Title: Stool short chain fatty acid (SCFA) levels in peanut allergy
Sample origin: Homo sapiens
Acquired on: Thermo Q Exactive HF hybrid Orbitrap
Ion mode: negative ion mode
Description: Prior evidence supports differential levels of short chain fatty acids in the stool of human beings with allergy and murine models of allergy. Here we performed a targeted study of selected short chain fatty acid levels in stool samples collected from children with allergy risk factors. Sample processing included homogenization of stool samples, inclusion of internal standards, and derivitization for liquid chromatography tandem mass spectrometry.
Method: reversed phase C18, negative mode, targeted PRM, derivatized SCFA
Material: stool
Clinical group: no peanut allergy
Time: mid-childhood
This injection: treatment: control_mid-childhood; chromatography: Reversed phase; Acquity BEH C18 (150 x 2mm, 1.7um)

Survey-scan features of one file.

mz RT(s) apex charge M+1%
166.0140 634 7.7e3 - -
329.0436 634 7.6e3 - -
467.0348 634 6.4e3 - -
397.2276 634 6.1e3 - -
261.0162 634 5.6e3 - -
345.0188 634 8.2e3 - -
156.8942 634 7.6e3 - -
369.1575 634 7.6e3 - -
333.9388 634 7.2e3 - -
483.0459 634 6.5e3 - -
459.0483 634 6.4e3 - -
429.0183 634 6.0e3 - -
262.9958 635 1.0e4 - -
322.9981 635 6.9e3 - -
285.0372 635 6.0e3 - -
372.1764 635 1.6e4 - -
235.9906 635 1.3e4 - -
461.0078 635 7.7e3 - -
236.9993 635 7.4e3 - -
242.9897 635 6.8e3 - -
159.9385 635 6.3e3 - -
220.9843 635 1.4e4 - -
291.0276 635 7.2e3 - -
237.9249 635 6.8e3 - -
270.0890 635 1.2e4 - -
267.9092 635 7.2e3 - -
254.9901 635 6.3e3 - -
305.1189 636 1.5e4 - -
195.0046 636 8.5e3 - -
174.9978 636 9.4e3 - -
265.8904 636 7.7e3 - -
393.0202 636 7.6e3 - -
372.9748 636 6.5e3 - -
245.0016 636 7.4e3 - -
257.0257 636 7.2e3 - -
315.0643 636 5.9e3 - -
415.0582 636 8.8e3 - -
160.8414 636 8.7e3 - -
322.9939 636 7.9e3 - -
385.0148 636 7.4e3 - -
417.0377 636 7.4e3 - -
377.0249 636 7.2e3 - -
174.9146 636 6.5e3 - -
297.0476 637 2.5e4 - -
258.9814 637 8.4e3 - -
230.9091 637 7.8e3 - -
424.0118 637 7.2e3 - -
420.8420 637 6.9e3 - -
396.9949 637 6.7e3 - -
230.9000 638 7.5e3 - -
174.9259 638 6.5e3 - -
434.9920 638 6.4e3 - -
285.0011 638 7.9e3 - -
235.0202 638 7.3e3 - -
239.0147 638 6.9e3 - -
397.0510 638 6.6e3 - -
322.0784 638 1.2e4 - -
195.0047 638 9.8e3 - -
196.9467 638 8.1e3 - -
219.8455 638 7.9e3 - -
271.0379 638 7.5e3 - -
174.9976 638 7.3e3 - -
361.0501 638 6.2e3 - -
330.1102 638 1.3e4 - -
327.1919 638 8.1e3 - -
459.0485 638 6.3e3 - -
242.1764 639 8.0e3 - -
262.8517 639 7.7e3 - -
251.0151 639 7.1e3 - -
152.9962 639 7.0e3 - -
302.8995 639 6.9e3 - -
335.0542 639 6.8e3 - -
314.8747 639 6.0e3 - -
342.9841 639 1.1e4 - -
429.0176 639 7.2e3 - -
338.9889 639 7.1e3 - -
279.0267 639 6.3e3 - -
219.9500 639 6.3e3 - -
249.0159 639 9.5e3 - -
477.0388 639 8.2e3 - -
409.0313 639 7.0e3 - -
459.0285 639 6.7e3 - -
261.1893 640 2.4e4 - -
347.0136 640 9.3e3 - -
154.9955 640 8.2e3 - -
171.0657 640 6.6e3 - -
261.0005 640 6.4e3 - -
235.8635 640 1.1e4 - -
365.0448 640 8.9e3 - -
192.9891 640 7.5e3 - -
475.0231 640 6.5e3 - -
485.0257 640 7.6e3 - -
281.0061 641 1.0e4 - -
319.0806 641 9.0e3 - -
191.0195 641 8.5e3 - -
322.9938 641 8.3e3 - -
282.9502 641 8.0e3 - -
405.0013 641 7.9e3 - -
262.8517 641 6.1e3 - -
367.0604 641 6.0e3 - -
